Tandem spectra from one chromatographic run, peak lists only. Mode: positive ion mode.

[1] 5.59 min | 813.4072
70-100%: m/z 105.071 / 117.071 / 119.086 / 181.103 / 183.118 / 251.176 / 453.229 / 492.268 / 499.347 / 513.247 / 732.358
30-70%: m/z 130.075 / 168.100 / 181.202 / 184.123 / 185.122 / 207.125 / 243.127 / 258.090 / 306.116 / 312.197 / 344.028 / 367.205 / 382.118 / 432.119 / 443.225 / 454.193 / 454.943 / 514.249 / 573.268 / 619.236 / 650.319 / 671.820 / 733.346 / 754.306 / 811.772

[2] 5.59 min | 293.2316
70-100%: m/z 223.133 / 275.198
30-70%: m/z 95.050 / 107.048 / 109.063 / 121.063 / 129.089 / 133.006 / 151.112 / 170.116 / 224.135 / 247.203 / 277.216
10-30%: m/z 93.069 / 105.066 / 107.093 / 116.078 / 117.072 / 135.078 / 137.082 / 147.084 / 149.094 / 153.052 / 166.131 / 178.126 / 179.104 / 201.166 / 205.130 / 206.160 / 217.189 / 219.136 / 225.140 / 237.097 / 247.233 / 250.234 / 273.163

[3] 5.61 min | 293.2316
70-100%: m/z 151.111
30-70%: m/z 275.199
10-30%: m/z 95.087 / 107.050 / 131.085 / 133.100 / 137.094 / 147.082 / 152.116 / 177.126 / 178.127 / 206.165 / 223.134 / 276.204 / 277.211 / 291.197
0-10%: m/z 95.051 / 99.078 / 110.105 / 113.056 / 120.089 / 123.084 / 127.106 / 135.125 / 139.114 / 141.091 / 149.094 / 149.135 / 153.094 / 175.122 / 191.180 / 193.117 / 203.181 / 212.993 / 248.213 / 257.184

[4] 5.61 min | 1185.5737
70-100%: m/z 825.371 / 945.417 / 1005.425 / 1125.476
30-70%: m/z 119.082 / 131.091 / 133.100 / 143.085 / 167.080 / 202.086 / 205.102 / 247.146 / 365.217 / 383.224 / 443.257 / 503.279 / 563.297 / 624.312 / 705.311 / 765.352 / 826.360 / 827.382 / 885.387 / 946.418 / 947.455 / 1006.437 / 1063.100 / 1065.454 / 1066.467 / 1181.536 / 1182.542 / 1183.477 / 1183.552
10-30%: m/z 196.126 / 235.108 / 886.393

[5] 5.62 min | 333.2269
70-100%: m/z 149.060
30-70%: m/z 105.033
10-30%: m/z 150.063
0-10%: m/z 106.043 / 125.132 / 141.092 / 151.056 / 151.113 / 183.145 / 185.131 / 187.135 / 249.050 / 262.117 / 262.220 / 276.208 / 279.229 / 280.244 / 282.178 / 285.041 / 285.145 / 296.223 / 315.194 / 317.209 / 331.209

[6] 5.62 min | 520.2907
70-100%: m/z 163.075
30-70%: m/z 105.034 / 239.125
10-30%: m/z 117.091 / 164.078 / 207.067 / 221.121 / 262.114 / 265.110 / 323.145 / 369.129 / 428.202 / 480.506 / 498.491 / 503.234
0-10%: m/z 95.087 / 104.957 / 133.100 / 177.005 / 205.923 / 211.133 / 215.178 / 217.119 / 222.107 / 225.075 / 252.147 / 267.202 / 267.826 / 271.084 / 281.188 / 282.151 / 342.161 / 469.201 / 472.705 / 498.444 / 507.500

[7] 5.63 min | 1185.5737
70-100%: m/z 167.087 / 885.392 / 945.406 / 1005.427
30-70%: m/z 131.085 / 155.084 / 205.102 / 219.123 / 223.268 / 245.129 / 259.151 / 265.163 / 277.163 / 284.151 / 291.136 / 291.167 / 323.206 / 337.106 / 383.227 / 443.258 / 504.280 / 563.291 / 645.293 / 705.330 / 765.343 / 825.360 / 826.355 / 947.425 / 1065.451 / 1066.458 / 1067.463 / 1125.468 / 1126.458 / 1180.535 / 1181.532 / 1183.449

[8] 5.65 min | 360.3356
70-100%: m/z 163.075
30-70%: m/z 105.033
10-30%: m/z 104.070 / 164.080
0-10%: m/z 105.069 / 107.017 / 109.100 / 122.083 / 131.050 / 159.115 / 163.107 / 165.074 / 199.062 / 207.117 / 218.110 / 261.213 / 265.223 / 323.192 / 323.217 / 342.302 / 343.247 / 343.299 / 344.287 / 351.671 / 352.186

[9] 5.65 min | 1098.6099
70-100%: m/z 155.071
30-70%: m/z 111.043 / 217.113
10-30%: m/z 111.080 / 159.113 / 173.080 / 176.076 / 201.107 / 219.113 / 220.844 / 221.119 / 261.132 / 261.178 / 263.145 / 271.147 / 278.941 / 281.090 / 281.150 / 337.106 / 345.165 / 433.211 / 461.314 / 560.221 / 619.286 / 649.310 / 688.226 / 799.367 / 859.370 / 860.932 / 887.389 / 896.031 / 1043.461 / 1081.500 / 1094.512 / 1095.504 / 1096.512

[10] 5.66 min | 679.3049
70-100%: m/z 365.135
30-70%: m/z 337.105
10-30%: m/z 366.140
0-10%: m/z 111.011 / 135.084 / 151.079 / 151.119 / 155.088 / 179.006 / 180.998 / 202.120 / 233.104 / 253.019 / 273.150 / 277.127 / 287.956 / 289.195 / 295.167 / 297.028 / 324.183 / 338.109 / 338.208 / 339.105 / 365.200 / 365.766 / 367.136 / 376.264 / 381.271 / 383.215 / 405.270 / 417.660 / 452.301 / 497.250 / 518.240 / 662.074 / 663.439

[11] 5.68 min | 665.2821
70-100%: m/z 351.121
30-70%: m/z 337.107
10-30%: m/z 160.996 / 338.107 / 352.124
0-10%: m/z 102.073 / 105.070 / 125.095 / 151.080 / 188.157 / 198.003 / 228.106 / 229.129 / 237.006 / 245.134 / 264.188 / 275.967 / 284.035 / 334.085 / 341.812 / 349.204 / 351.178 / 383.149 / 393.094 / 410.011 / 419.295 / 423.323 / 435.291 / 462.318 / 496.214 / 518.702 / 605.832 / 627.348 / 635.737 / 662.415 / 663.687

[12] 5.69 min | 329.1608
70-100%: m/z 149.060
30-70%: m/z 105.033
10-30%: m/z 119.053 / 163.074 / 223.208 / 293.212 / 329.162
0-10%: m/z 124.992 / 143.099 / 149.015 / 160.989 / 166.988 / 175.106 / 195.070 / 199.129 / 203.153 / 238.213 / 247.236 / 261.107 / 265.168 / 279.150 / 281.137 / 294.221 / 295.221 / 305.163 / 309.157 / 313.250 / 327.176 / 327.251 / 327.320

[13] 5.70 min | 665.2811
70-100%: m/z 337.104 / 351.120
10-30%: m/z 338.109 / 339.116 / 352.128
0-10%: m/z 117.094 / 133.068 / 141.111 / 160.982 / 163.080 / 197.047 / 201.154 / 229.159 / 233.161 / 260.150 / 313.229 / 338.045 / 340.107 / 349.241 / 351.209 / 353.037 / 353.070 / 353.124 / 353.258 / 371.083 / 404.030 / 416.215 / 428.119 / 429.264 / 444.218 / 497.242 / 543.161 / 627.405 / 645.399 / 663.359 / 663.774

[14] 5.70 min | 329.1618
70-100%: m/z 149.060
30-70%: m/z 163.075
10-30%: m/z 119.048
0-10%: m/z 91.051 / 97.063 / 105.033 / 125.097 / 144.136 / 148.920 / 155.103 / 164.073 / 171.015 / 173.028 / 181.121 / 207.137 / 211.076 / 241.091 / 268.021 / 283.204 / 294.211 / 295.235 / 313.120

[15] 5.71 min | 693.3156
70-100%: m/z 365.135
30-70%: m/z 351.117
10-30%: m/z 352.127 / 366.136 / 377.233
0-10%: m/z 105.033 / 147.111 / 164.105 / 171.116 / 177.114 / 211.073 / 220.144 / 221.039 / 237.156 / 253.159 / 259.077 / 293.138 / 307.220 / 325.168 / 334.266 / 337.109 / 347.704 / 357.215 / 367.137 / 374.226 / 379.209 / 382.124 / 406.183 / 432.235 / 463.204 / 499.119 / 507.196 / 513.327 / 599.559 / 621.068 / 690.415

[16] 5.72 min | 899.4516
70-100%: m/z 133.099 / 143.087 / 157.100 / 209.137 / 277.198 / 278.199 / 337.220 / 599.288 / 819.431
30-70%: m/z 93.068 / 105.068 / 128.060 / 129.066 / 141.065 / 142.070 / 149.064 / 155.082 / 163.115 / 167.078 / 169.102 / 183.117 / 197.135 / 208.120 / 212.154 / 221.135 / 338.236 / 348.179 / 419.220 / 479.249 / 480.237 / 539.259 / 556.659 / 849.373 / 871.888 / 896.463 / 897.311

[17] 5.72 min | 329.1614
70-100%: m/z 149.060
30-70%: m/z 105.035
10-30%: m/z 119.049 / 163.073 / 169.122 / 275.200
0-10%: m/z 91.056 / 106.038 / 117.072 / 118.967 / 123.114 / 125.095 / 145.097 / 148.979 / 151.114 / 155.140 / 158.103 / 159.045 / 192.182 / 198.119 / 211.131 / 229.074 / 244.894 / 247.202 / 249.135 / 263.200 / 271.005 / 291.194 / 295.191 / 311.223 / 327.223 / 327.275

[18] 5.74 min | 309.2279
70-100%: m/z 193.122
10-30%: m/z 194.126 / 293.213
0-10%: m/z 93.068 / 95.050 / 99.082 / 111.080 / 123.041 / 135.087 / 135.117 / 148.988 / 155.105 / 164.112 / 165.130 / 175.151 / 192.783 / 195.124 / 215.108 / 219.139 / 221.187 / 234.195 / 235.212 / 237.162 / 241.199 / 248.172 / 249.141 / 263.200 / 264.204 / 265.213 / 276.168 / 282.078 / 291.198 / 292.199 / 293.339

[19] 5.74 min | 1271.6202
70-100%: m/z 1091.470 / 1211.505
30-70%: m/z 157.102 / 590.314 / 971.426 / 1031.452 / 1032.460 / 1033.438 / 1151.491 / 1152.487 / 1153.488 / 1212.507
10-30%: m/z 131.090 / 187.125 / 209.129 / 217.110 / 231.128 / 247.149 / 263.166 / 324.187 / 336.203 / 409.255 / 469.280 / 525.284 / 589.315 / 697.631 / 791.360 / 851.387 / 911.390 / 912.419 / 972.442 / 973.440 / 1092.469 / 1092.566 / 1267.577 / 1268.591

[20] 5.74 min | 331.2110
70-100%: m/z 149.060
10-30%: m/z 105.034
0-10%: m/z 106.036 / 137.135 / 139.070 / 150.063 / 159.100 / 161.067 / 171.028 / 176.060 / 187.936 / 209.154 / 210.098 / 219.066 / 233.216 / 267.095 / 277.982 / 279.200 / 293.063 / 295.198 / 297.230 / 310.697 / 315.157 / 329.205

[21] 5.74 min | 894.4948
70-100%: m/z 817.384 / 818.394
30-70%: m/z 131.087 / 167.086 / 181.097 / 197.134 / 262.133 / 277.194 / 457.259 / 577.295 / 757.366 / 819.386 / 849.353
10-30%: m/z 91.057 / 93.070 / 121.102 / 128.061 / 143.085 / 155.090 / 157.104 / 171.924 / 175.111 / 185.133 / 207.118 / 209.133 / 224.189 / 248.169 / 278.068 / 290.068 / 338.223 / 355.245 / 434.047 / 683.726 / 723.147 / 732.029 / 747.061

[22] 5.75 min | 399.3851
70-100%: m/z 296.294
10-30%: m/z 113.072 / 297.293 / 383.291
0-10%: m/z 97.963 / 147.082 / 155.098 / 159.074 / 165.087 / 176.097 / 179.144 / 183.102 / 186.136 / 187.152 / 191.119 / 191.141 / 271.998 / 281.184 / 284.169 / 293.032 / 298.310 / 330.912 / 349.166 / 349.304 / 355.181 / 363.170 / 379.286 / 384.297 / 397.177 / 397.292

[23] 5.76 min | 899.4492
70-100%: m/z 171.116 / 183.116 / 659.306 / 819.380
30-70%: m/z 107.085 / 121.104 / 129.093 / 141.072 / 144.095 / 145.099 / 147.121 / 157.103 / 161.158 / 179.093 / 193.101 / 233.129 / 277.189 / 278.192 / 294.187 / 311.121 / 319.205 / 337.210 / 353.123 / 471.940 / 480.234 / 493.953 / 517.118 / 744.688 / 768.318 / 818.388 / 839.362 / 849.357 / 849.828 / 895.429 / 896.453 / 897.393

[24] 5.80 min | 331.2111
70-100%: m/z 149.059
10-30%: m/z 105.033
0-10%: m/z 107.969 / 108.089 / 149.031 / 149.157 / 150.063 / 151.066 / 163.070 / 163.143 / 179.091 / 189.093 / 197.153 / 213.042 / 214.170 / 249.235 / 259.237 / 277.225 / 289.150 / 295.156 / 295.187 / 295.259 / 315.983

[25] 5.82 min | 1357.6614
70-100%: m/z 1177.495 / 1237.520 / 1297.540 / 1298.548
30-70%: m/z 247.149 / 263.145 / 279.174 / 351.202 / 555.365 / 615.334 / 997.456 / 998.446 / 1060.476 / 1117.497 / 1118.472 / 1179.516 / 1238.519 / 1299.556 / 1354.649
10-30%: m/z 129.069 / 166.082 / 220.122 / 231.116 / 269.165 / 275.178 / 277.164 / 559.322 / 735.366 / 800.701 / 856.248 / 1042.276 / 1049.433 / 1057.440 / 1057.577 / 1146.834 / 1240.534

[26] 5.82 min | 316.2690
70-100%: m/z 149.060
10-30%: m/z 105.033 / 150.062
0-10%: m/z 91.052 / 95.088 / 106.048 / 107.087 / 133.102 / 145.047 / 148.954 / 149.015 / 163.080 / 181.156 / 235.099 / 270.253 / 274.176 / 290.970

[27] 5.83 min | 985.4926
70-100%: m/z 161.100 / 193.102 / 303.214 / 423.249 / 565.270 / 625.297 / 685.324
30-70%: m/z 95.085 / 104.063 / 105.070 / 117.072 / 119.088 / 129.071 / 134.081 / 135.115 / 155.063 / 157.101 / 166.069 / 183.118 / 185.098 / 190.076 / 195.079 / 208.126 / 218.969 / 222.140 / 237.165 / 276.175 / 304.221 / 363.243 / 473.133 / 500.475 / 549.277 / 730.341 / 869.354 / 955.413 / 983.446

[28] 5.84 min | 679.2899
70-100%: m/z 365.136
30-70%: m/z 337.105
10-30%: m/z 366.141
0-10%: m/z 105.072 / 112.917 / 145.097 / 149.129 / 163.072 / 183.102 / 201.075 / 205.210 / 258.124 / 266.153 / 270.083 / 308.231 / 314.184 / 338.107 / 339.110 / 348.131 / 367.130 / 369.193 / 377.240 / 401.285 / 411.224 / 428.683 / 438.158 / 439.195 / 442.267 / 487.259 / 488.220 / 496.750 / 569.175 / 585.634 / 620.147 / 627.443 / 665.855

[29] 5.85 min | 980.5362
70-100%: m/z 169.101 / 903.419 / 904.429
30-70%: m/z 91.055 / 107.083 / 110.072 / 117.070 / 119.093 / 141.068 / 167.083 / 178.082 / 191.092 / 196.119 / 197.134 / 205.098 / 208.120 / 209.129 / 235.143 / 245.134 / 247.148 / 248.157 / 303.212 / 359.236 / 363.235 / 483.267 / 505.260 / 543.285 / 565.274 / 625.298 / 663.336 / 678.770 / 745.344 / 805.382 / 806.370 / 844.414 / 905.427

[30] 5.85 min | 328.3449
70-100%: m/z 310.309
10-30%: m/z 149.060 / 311.314
0-10%: m/z 105.035 / 121.097 / 144.975 / 145.013 / 155.071 / 167.101 / 169.089 / 181.125 / 184.047 / 193.153 / 233.195 / 243.915 / 249.185 / 280.299 / 281.064 / 282.305 / 285.175 / 285.300 / 292.302 / 311.055 / 311.174 / 313.219 / 326.256

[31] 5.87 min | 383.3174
70-100%: m/z 130.049 / 147.077
30-70%: m/z 129.066 / 148.080
10-30%: m/z 111.079 / 123.116 / 131.050 / 135.114 / 137.135 / 219.213 / 237.183 / 237.220 / 238.225 / 254.251 / 264.094 / 366.265
0-10%: m/z 95.088 / 105.035 / 117.019 / 121.102 / 137.093 / 143.090 / 147.051 / 149.135 / 255.095 / 255.241 / 263.138 / 304.112 / 309.188 / 322.260 / 331.234 / 335.263 / 338.268 / 361.278 / 367.260 / 367.294

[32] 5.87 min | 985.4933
70-100%: m/z 129.069 / 143.086 / 181.102 / 303.209 / 304.212 / 423.262
30-70%: m/z 117.071 / 119.083 / 141.069 / 145.101 / 148.118 / 155.086 / 169.104 / 177.087 / 179.088 / 183.114 / 195.067 / 195.110 / 196.119 / 207.117 / 220.127 / 247.146 / 248.150 / 363.232 / 424.259 / 505.252 / 521.294 / 543.298 / 565.270 / 625.301 / 686.323 / 745.329 / 746.349 / 966.979 / 983.384 / 983.458

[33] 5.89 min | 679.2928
70-100%: m/z 337.105 / 365.136
10-30%: m/z 338.108 / 366.138
0-10%: m/z 275.163 / 317.176 / 335.187 / 336.181 / 337.201 / 362.375 / 367.142 / 430.863 / 530.808 / 677.340

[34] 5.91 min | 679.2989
70-100%: m/z 337.105
30-70%: m/z 365.136
10-30%: m/z 338.109 / 366.139 / 677.332
0-10%: m/z 122.084 / 132.997 / 139.991 / 155.083 / 163.082 / 164.077 / 230.120 / 317.178 / 329.117 / 335.163 / 335.191 / 337.198 / 339.112 / 343.148 / 353.203 / 357.200 / 366.177 / 367.140 / 375.204 / 509.263 / 589.252 / 641.410 / 660.335

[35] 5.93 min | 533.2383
70-100%: m/z 362.127
30-70%: m/z 503.137
10-30%: m/z 105.034
0-10%: m/z 106.037 / 160.993 / 163.076 / 363.130 / 399.110 / 504.141

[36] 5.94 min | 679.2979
70-100%: m/z 337.105 / 365.137
10-30%: m/z 338.107 / 366.139
0-10%: m/z 339.110 / 367.139

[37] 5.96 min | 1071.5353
70-100%: m/z 771.362 / 831.372
30-70%: m/z 117.070 / 145.104 / 169.104 / 179.088 / 181.101 / 183.118 / 195.118 / 223.140 / 235.108 / 251.173 / 260.145 / 286.685 / 287.181 / 341.154 / 365.134 / 389.245 / 390.257 / 449.279 / 509.290 / 531.265 / 532.272 / 569.310 / 592.303 / 630.343 / 651.312 / 711.346 / 772.348 / 773.350 / 891.396 / 892.396 / 951.403 / 952.417 / 1066.493 / 1068.517

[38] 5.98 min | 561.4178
70-100%: m/z 277.215 / 552.860 / 553.365
30-70%: m/z 359.215 / 451.231 / 553.872 / 555.851
10-30%: m/z 124.080 / 133.082 / 143.109 / 146.097 / 147.080 / 177.110 / 248.984 / 249.132 / 255.156 / 290.166 / 293.073 / 323.181 / 326.259 / 334.161 / 337.104 / 338.109 / 365.021 / 380.266 / 412.285 / 484.182 / 488.308 / 496.812 / 497.298 / 499.723 / 510.003 / 519.005 / 523.313 / 554.372 / 556.375

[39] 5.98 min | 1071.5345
70-100%: m/z 831.375 / 891.409
30-70%: m/z 117.068 / 119.085 / 141.068 / 145.097 / 155.086 / 159.112 / 167.085 / 169.094 / 183.091 / 208.135 / 209.129 / 219.109 / 245.134 / 249.160 / 262.168 / 301.192 / 329.226 / 330.229 / 467.317 / 510.296 / 588.838 / 591.296 / 651.316 / 711.330 / 771.357 / 809.378 / 832.380 / 883.865 / 936.869 / 951.372 / 951.421 / 1068.509 / 1069.481 / 1069.546

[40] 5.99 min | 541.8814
70-100%: m/z 539.365
30-70%: m/z 530.854 / 539.868
10-30%: m/z 121.066 / 133.084 / 221.137 / 233.187 / 265.160 / 277.218 / 287.175 / 488.286 / 495.265 / 509.999 / 531.349 / 531.859 / 532.362 / 533.325 / 540.366
0-10%: m/z 143.109 / 146.097 / 177.109 / 191.103 / 201.081 / 218.107 / 219.107 / 230.153 / 271.896 / 471.405 / 474.796 / 501.236 / 527.288 / 533.846

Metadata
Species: Homo sapiens
MS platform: maXis
Preparation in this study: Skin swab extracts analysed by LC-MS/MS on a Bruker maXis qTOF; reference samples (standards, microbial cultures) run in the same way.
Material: skin swab
Data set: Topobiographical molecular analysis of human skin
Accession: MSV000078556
